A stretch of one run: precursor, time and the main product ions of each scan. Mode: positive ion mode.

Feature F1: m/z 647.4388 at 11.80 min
343.195 100
644.010 35
361.201 30
645.005 23
344.193 22
362.208 18
507.446 14
166.030 14
511.334 11
645.078 10
349.220 10
136.928 10
107.084 10
644.431 10
583.120 9
415.176 9
592.195 9
150.132 9
345.197 9
377.307 9
322.978 8
330.276 8
473.360 8
517.210 8
95.084 8
187.084 8
465.168 8
198.019 8
464.855 8
487.286 8
508.449 8
579.090 8
623.014 8
287.200 8
327.221 8
350.210 7

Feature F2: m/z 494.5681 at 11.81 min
494.563 100
348.050 12
343.209 11
467.201 10
492.310 10
488.723 10
344.185 9
409.120 9
288.922 9
324.891 9
162.950 8
361.196 8
327.933 8
397.129 8
305.249 7
410.046 7
156.980 7
423.236 7
342.860 7
398.888 7
349.931 6
358.158 6
431.390 6
469.221 6
472.754 6
307.143 6
429.140 6
384.208 5

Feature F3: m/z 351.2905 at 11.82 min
351.287 100
349.207 27
310.218 18
184.083 14
288.899 11
281.168 11
179.185 10
155.984 10
265.271 10
219.202 10
309.221 9
318.992 9
343.196 8
93.068 7
265.897 7
339.218 7
195.136 6
311.226 6
220.991 6
331.311 6
348.198 6
147.002 5
331.122 5
264.270 5
347.942 5
310.087 5
336.347 4
349.395 4
238.044 4
273.104 4

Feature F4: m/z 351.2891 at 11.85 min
351.285 100
327.220 25
319.203 23
319.298 21
254.263 20
337.205 19
320.219 19
127.990 18
207.188 18
217.197 18
143.122 18
98.096 17
309.212 17
106.067 17
123.118 17
338.207 16
240.232 16
332.146 16
348.139 16
255.121 16
321.231 16
349.127 16
349.195 16
105.067 16
167.143 16
193.162 16
310.222 16
212.205 15
109.101 15
177.166 15
219.208 15
219.871 15
184.070 15
223.198 15
301.284 15
194.958 14

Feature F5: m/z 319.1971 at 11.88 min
319.194 100
147.119 54
97.967 50
245.228 49
153.130 42
175.085 37
125.129 36
155.103 35
143.004 33
317.252 33
175.149 32
107.082 31
187.114 31
193.170 31
235.063 31
181.194 30
226.094 30
317.204 30
143.105 29
281.248 27
109.101 26
169.104 26
133.033 25
211.168 25
111.119 25
185.045 25
186.062 25
195.078 25
95.088 24
183.066 23
191.839 23
121.103 23
263.241 23
275.239 23
277.138 23
279.112 23

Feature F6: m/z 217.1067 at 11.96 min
217.104 100
188.084 10
197.140 10
205.136 10
128.951 9
121.097 9
100.987 8
214.222 8
158.091 8
181.159 8
168.869 8
178.084 8
166.919 6
141.986 6
203.080 6
174.109 5
174.990 4

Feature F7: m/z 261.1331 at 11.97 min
261.131 100
219.143 13
169.132 9
165.091 8
101.949 7
189.076 7
259.174 6
119.042 6
255.913 6
222.185 5
219.099 5
259.287 4

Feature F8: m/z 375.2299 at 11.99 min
375.226 100
179.039 5
332.282 4
332.184 4
302.986 4
362.150 4
373.273 4
334.685 4
239.068 4
253.071 3
361.204 3
311.230 3
193.046 3
305.673 3
373.212 3
352.172 3
233.090 3
147.118 3
257.993 3
288.138 3
288.922 3
330.211 3
124.120 3
276.859 3
311.294 3
371.680 3
317.089 3
332.845 3
158.890 2
306.240 2
331.256 2
356.213 2
319.813 2
337.366 2
355.177 2
337.238 2

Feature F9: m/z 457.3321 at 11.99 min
457.329 100
419.153 20
369.197 17
321.146 15
398.999 14
173.079 13
294.111 13
356.183 13
375.226 13
189.005 12
419.270 12
371.826 12
455.201 12
337.136 11
252.176 11
228.973 11
357.270 11
411.236 11
410.276 11
399.285 10
455.391 10
353.230 10
443.221 10
171.103 10
343.092 10
227.143 10
401.260 10
455.259 9
387.225 9
296.012 9
385.191 9
265.115 8
285.139 8
391.198 8
369.210 8
332.203 8

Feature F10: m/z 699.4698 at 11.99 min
369.210 100
184.072 25
370.208 16
173.131 13
353.234 11
219.149 9
183.066 9
251.087 9
149.097 9
446.394 9
369.726 8
561.529 8
121.101 8
388.232 8
524.827 8
644.028 8
193.084 8
387.218 8
695.942 8
141.091 8
147.121 8
135.116 7
372.010 7
140.013 7
286.883 7
427.788 7
427.221 7
399.138 7
201.120 7
233.078 7
373.228 7
308.292 7
318.914 7
400.172 7
483.257 7
471.352 6

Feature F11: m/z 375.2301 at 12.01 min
375.225 100
290.253 12
191.038 7
277.071 7
351.004 7
129.986 7
213.032 7
369.217 7
325.117 6
168.096 6
329.208 6
319.198 5
250.157 5
295.238 5
174.133 5
256.222 5
335.333 5
343.162 5
349.198 4
373.229 4
373.282 4
255.171 4
359.304 4
372.221 4
372.352 4
373.324 4
227.038 4
227.173 4
236.175 4
337.205 4
363.412 3
372.751 3
289.931 3
373.016 3
311.241 3
226.948 3

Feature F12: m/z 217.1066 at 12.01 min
217.103 100
174.998 20
134.961 8
213.945 8
158.981 6
158.953 6
97.989 5
176.008 5
188.931 5
201.117 5
191.145 4

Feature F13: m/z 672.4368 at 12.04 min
672.436 100
286.306 21
627.382 16
474.858 15
616.177 15
355.215 15
358.173 15
177.052 14
347.185 14
147.118 13
660.258 13
313.154 13
359.217 13
325.267 13
407.210 12
565.762 12
628.041 12
521.359 12
133.085 12
285.085 12
312.303 12
325.203 12
521.259 12
337.139 11
512.869 11
629.108 11
653.342 11
349.879 11
575.880 11
615.377 11
624.171 10
630.982 10
644.809 10
669.032 10
669.372 10
670.408 10

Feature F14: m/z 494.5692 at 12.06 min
494.566 100
184.074 9
263.055 9
178.948 8
395.342 8
417.251 8
325.163 8
367.800 8
409.019 7
109.068 7
449.313 7
221.228 7
369.347 7
492.341 7
474.330 7
243.271 6
455.336 6
370.714 6
491.305 6
244.135 6
282.032 6
456.032 6
477.364 5
476.291 5
341.241 5
424.821 5
265.802 5
433.376 5
271.147 5
411.260 4

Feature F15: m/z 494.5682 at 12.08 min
494.565 100
270.329 10
195.183 9
242.284 8
425.212 7
159.986 7
453.282 7
168.933 7
451.319 7
288.929 6
412.153 6
135.005 6
306.864 6
380.953 6
437.154 6
492.338 6
183.061 5
162.952 5
293.933 5
218.955 5
295.214 5
170.008 5
450.136 5
220.932 5
341.951 5
453.211 5
491.393 4
476.891 4
492.545 4
420.256 4

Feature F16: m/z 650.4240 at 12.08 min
650.422 100
648.440 23
648.720 20
359.240 16
584.914 15
362.154 15
581.122 15
647.521 14
221.133 13
196.088 13
354.855 13
440.882 13
508.404 12
647.845 12
167.145 12
217.200 12
398.888 11
369.278 11
511.198 11
633.169 11
337.107 11
511.432 11
200.953 10
196.169 10
648.352 10
439.304 9
647.388 9
648.557 9
613.833 9
184.066 9
542.119 9
309.989 9
345.130 9
421.220 9
486.447 9
376.341 9

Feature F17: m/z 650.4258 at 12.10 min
650.423 100
648.423 17
261.981 14
514.899 13
647.511 12
135.000 12
369.206 12
226.957 12
361.196 11
290.969 11
588.094 11
581.002 11
95.084 10
262.890 10
630.992 10
369.340 10
533.838 9
566.137 9
319.226 9
373.224 9
588.741 9
158.976 9
254.247 9
639.932 9
361.170 9
200.945 9
310.918 8
559.621 8
641.423 8
646.433 8
271.206 8
318.207 8
365.228 8
254.158 8
303.110 8
221.145 8

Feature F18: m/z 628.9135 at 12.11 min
628.906 100
309.183 16
616.632 14
191.096 14
332.192 13
408.854 12
528.444 12
627.243 11
521.968 11
327.136 11
395.690 11
413.260 11
356.912 11
527.832 11
324.023 10
366.046 10
567.288 10
469.941 9
373.070 9
625.938 9
491.181 9
469.768 8
588.143 8
287.233 8
436.227 8
587.868 8
625.430 8
168.962 8
381.812 8
593.110 7
532.258 7
217.100 7
351.209 7
377.256 7
566.037 7
627.363 7

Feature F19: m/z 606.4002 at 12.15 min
604.408 100
604.569 67
507.865 54
286.317 49
447.101 49
150.129 48
603.448 46
244.978 45
107.969 44
600.549 44
287.310 43
296.909 42
436.164 42
332.104 41
465.932 41
323.357 40
390.828 40
394.907 40
545.535 40
563.379 40
301.142 40
412.969 40
591.541 40
135.002 39
517.318 38
265.965 37
323.196 37
205.199 36
261.218 36
383.283 36
586.474 36
236.135 35
289.924 35
229.036 34
351.101 34
335.220 32

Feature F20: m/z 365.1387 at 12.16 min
365.133 100
309.217 19
223.150 17
302.151 15
181.060 15
147.116 15
252.881 14
258.156 14
161.131 14
239.086 14
334.237 14
342.249 14
184.891 13
179.150 13
326.144 13
363.287 13
226.957 12
327.224 12
338.200 12
133.108 11
363.241 11
184.074 11
226.912 11
261.254 11
250.151 10
175.077 10
196.967 10
360.727 9
325.217 9
155.033 9
205.153 9
305.249 8
317.203 8

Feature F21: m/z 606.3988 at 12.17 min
606.396 100
214.942 11
184.168 11
472.900 9
604.408 9
604.838 9
177.113 9
569.014 9
418.919 9
421.232 8
577.209 8
604.329 8
339.295 8
442.865 8
559.993 8
98.975 7
265.955 7
432.895 7
603.922 7
185.162 6
184.077 6
602.931 6
255.136 6
558.308 6
603.452 6
265.011 6
350.311 6
413.264 6
604.638 6

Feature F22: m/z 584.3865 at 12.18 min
584.379 100
582.386 11
244.073 8
380.984 7
569.617 7
582.332 6
379.246 6
397.244 6
409.019 6
253.147 6
517.342 6
363.211 6
477.434 5
444.151 5
434.918 5
581.412 5
373.039 5
581.367 5
221.136 5
223.153 5
171.076 5
332.939 5
408.898 5
225.254 5
566.458 5
349.157 5
392.750 4
415.894 4
563.431 4
577.903 4
370.442 4
393.378 4
492.293 4
500.977 4
243.942 4
582.524 4

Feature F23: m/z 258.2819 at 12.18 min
258.280 100
238.179 49
204.193 43
209.048 43
214.216 43
208.122 40
214.032 40
165.091 36
223.171 28
160.087 26
147.111 20

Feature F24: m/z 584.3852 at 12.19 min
584.379 100
150.136 8
582.405 7
293.204 6
488.011 6
226.969 6
581.868 6
559.202 6
369.833 5
313.270 5
189.172 5
573.877 5
226.112 5
340.208 5
539.454 5
226.948 5
537.246 5
283.237 5
354.192 5
135.000 5
519.248 5
250.170 5
573.977 5
523.251 4
558.019 4
158.961 4
197.082 4
330.883 4
389.896 4
413.908 4
523.383 4
311.216 4

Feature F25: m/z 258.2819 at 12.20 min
182.114 100
201.105 98
151.047 87
215.169 87
248.909 83
150.129 72
127.884 66
256.298 49
201.182 48
240.263 41
187.174 39
219.014 39

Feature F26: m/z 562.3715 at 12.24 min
562.367 100
559.415 16
559.449 8
150.967 6
560.418 6
200.102 5
306.223 5
221.151 5
560.135 5
428.225 5
493.208 5
296.210 5
424.367 5
559.885 5
250.107 4
477.330 4
291.017 4
316.225 4
513.158 4
132.982 4
431.220 4
504.266 4
423.394 4
375.917 4
521.336 4
528.477 4
559.532 4
134.091 4
490.891 4
207.133 4
417.784 4

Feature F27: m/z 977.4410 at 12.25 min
659.288 100
660.290 72
339.287 29
661.290 19
129.107 15
738.387 14
659.786 13
506.924 13
313.203 12
539.995 11
711.346 11
437.029 11
341.197 10
638.312 10
929.685 10
977.436 10
295.102 10
640.335 10
379.169 10
588.693 10
659.584 10
660.796 10
616.193 10
745.266 10
854.584 10
582.836 10
651.421 10
933.457 10
339.189 9
575.900 9
661.088 9
828.358 9
149.058 9
308.285 9
825.554 9
337.118 9

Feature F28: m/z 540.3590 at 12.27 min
540.354 100
490.309 7
360.890 5
139.014 5
180.180 5
111.117 5
228.107 5
298.238 5
393.287 5
529.864 5
270.872 5
319.931 5
486.342 5
291.098 5
287.180 4
322.810 4
288.196 4
210.120 4
282.270 4
493.911 4
289.207 4
471.893 4
538.589 4
265.102 4
518.310 4
290.206 4
476.109 4
200.948 4
329.155 4
437.379 4
472.909 4
538.513 4
261.087 3
288.321 3
394.887 3
419.034 3

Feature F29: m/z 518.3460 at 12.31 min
518.342 100
515.388 15
516.395 14
479.342 13
221.145 9
382.329 8
486.763 6
287.959 6
135.009 6
311.926 6
494.225 6
515.331 6
340.969 5
515.283 5
233.218 5
236.931 5
408.798 5
414.787 5
496.289 5
477.329 5
326.180 5
452.300 5
469.358 5
191.118 5
369.362 5
453.325 5
475.327 5
134.086 4
226.882 4
469.785 4
498.775 4
516.332 4
476.408 4
479.310 4
289.867 4
434.898 4

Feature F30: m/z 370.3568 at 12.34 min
370.354 100
149.133 38
147.117 32
247.244 28
105.069 28
243.214 28
121.101 28
95.088 28
161.133 27
133.102 24
175.149 22
135.116 21
215.179 20
109.100 19
207.211 18
189.166 17
148.121 17
219.209 16
187.150 16
368.316 16
302.213 15
177.165 14
203.174 14
301.211 13
235.244 13
234.239 13
341.314 13
123.118 12
241.196 12
138.135 11
145.100 11
143.992 11
108.097 11
328.993 11
327.235 11
139.147 10

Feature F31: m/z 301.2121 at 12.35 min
301.210 100
258.250 32
259.257 12
287.146 9
182.162 9
276.251 9
198.103 8
138.137 8
240.235 8
257.238 8
275.257 8
257.111 7
218.040 7
279.342 7
165.070 6
97.097 6
290.837 6
150.127 6
171.105 5
281.194 4

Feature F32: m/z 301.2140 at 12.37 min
301.211 100
258.251 53
240.242 17
277.265 11
282.307 10
257.246 9
260.264 8
175.164 8
276.255 8
240.152 7
241.241 7
145.122 7
259.257 7
275.272 6
259.295 6
299.277 6
105.987 6
257.197 5
280.971 5
282.216 5
261.051 5
299.239 5
284.119 5
285.876 5
286.138 4
243.008 4
241.060 3

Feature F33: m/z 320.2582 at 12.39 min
320.257 100
200.142 11
166.169 11
262.188 10
145.983 9
151.116 9
305.284 9
314.225 9
301.222 8
279.228 7
295.201 7
245.062 6
265.073 6
222.984 5

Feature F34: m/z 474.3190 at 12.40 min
474.314 100
184.070 11
319.091 6
230.007 6
409.309 6
200.950 5
471.828 5
431.117 5
231.177 5
191.055 5
316.112 4
308.851 4
427.369 4
184.896 4
331.057 4
450.254 4
220.161 4
411.272 4
472.222 4
199.138 4
471.309 4
471.400 4
171.170 3
250.183 3
310.301 3
363.219 3
384.910 3
405.301 3
417.235 3
471.359 3
472.304 3
381.163 3
395.299 3

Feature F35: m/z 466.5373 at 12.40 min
466.532 100
131.082 13
265.958 12
143.999 12
270.315 11
353.193 11
133.985 10
153.134 10
239.136 10
424.154 10
464.143 10
239.881 9
199.053 9
242.294 9
464.327 9
464.280 9
408.146 8
227.101 8
366.294 7
315.172 7
333.226 6
181.092 5

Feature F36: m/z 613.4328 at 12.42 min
613.428 100
557.159 24
611.395 21
411.768 12
147.116 11
123.115 11
226.950 11
498.145 11
558.166 10
548.798 10
269.119 10
283.264 9
276.915 8
290.982 8
301.218 8
578.745 8
184.980 7
576.478 7
420.880 7
466.362 7
610.351 7
513.297 7
369.339 7
393.228 7
610.585 7
311.290 7
481.893 7
496.510 7
547.191 6
234.941 6
475.301 6
478.948 6
499.148 6
187.106 6
499.197 6
558.016 6

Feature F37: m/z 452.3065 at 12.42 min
452.303 100
313.816 8
331.235 8
380.270 8
135.009 8
223.100 7
419.143 7
184.077 7
389.307 7
449.270 7
164.929 7
450.287 6
149.136 6
449.232 6
379.789 6
323.214 6
413.195 6
449.300 5
450.380 5
438.353 5
249.164 5
245.131 5
285.263 4

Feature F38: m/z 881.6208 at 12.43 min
881.617 100
494.562 18
270.977 13
537.426 12
158.960 11
199.146 10
431.972 9
322.921 9
742.562 8
724.463 8
877.647 8
537.966 8
496.559 8
809.886 7
680.508 7
237.103 7
338.906 7
813.980 7
452.181 7
495.565 7
537.772 7
746.869 7
860.697 7
226.957 7
529.405 7
790.336 7
840.978 7
390.883 6
522.595 6
586.108 6
811.535 6
644.986 6
852.554 5
651.131 5
795.839 5
360.266 5

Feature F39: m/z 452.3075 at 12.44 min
452.304 100
242.307 16
423.059 14
270.990 14
431.765 14
327.824 12
288.885 11
409.256 10
450.296 10
240.958 10
450.308 10
227.182 10
229.983 10
274.170 10
310.010 10
226.954 9
419.339 8
311.265 8
390.224 7
323.242 7
140.973 7
381.322 7
111.043 6
449.283 6
435.321 6
450.355 6
411.284 5

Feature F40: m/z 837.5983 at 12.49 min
837.590 100
184.073 87
327.223 19
185.078 16
124.997 15
238.223 14
466.191 14
146.995 13
177.015 13
382.275 13
386.184 13
324.016 13
348.158 13
749.586 13
388.154 12
351.180 12
600.496 12
636.263 12
142.079 12
802.519 12
330.185 11
631.783 11
769.816 11
297.280 11
497.319 11
496.343 11
359.036 10
423.285 10
509.329 10
522.610 10
676.611 10
775.530 10
488.904 10
833.580 9
494.181 9
553.705 9

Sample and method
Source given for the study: mixed oral bacterial isolates
Acquired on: maXis
Preparation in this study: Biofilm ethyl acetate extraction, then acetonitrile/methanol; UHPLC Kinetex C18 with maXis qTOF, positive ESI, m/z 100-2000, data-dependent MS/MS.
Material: biofilm extract
Data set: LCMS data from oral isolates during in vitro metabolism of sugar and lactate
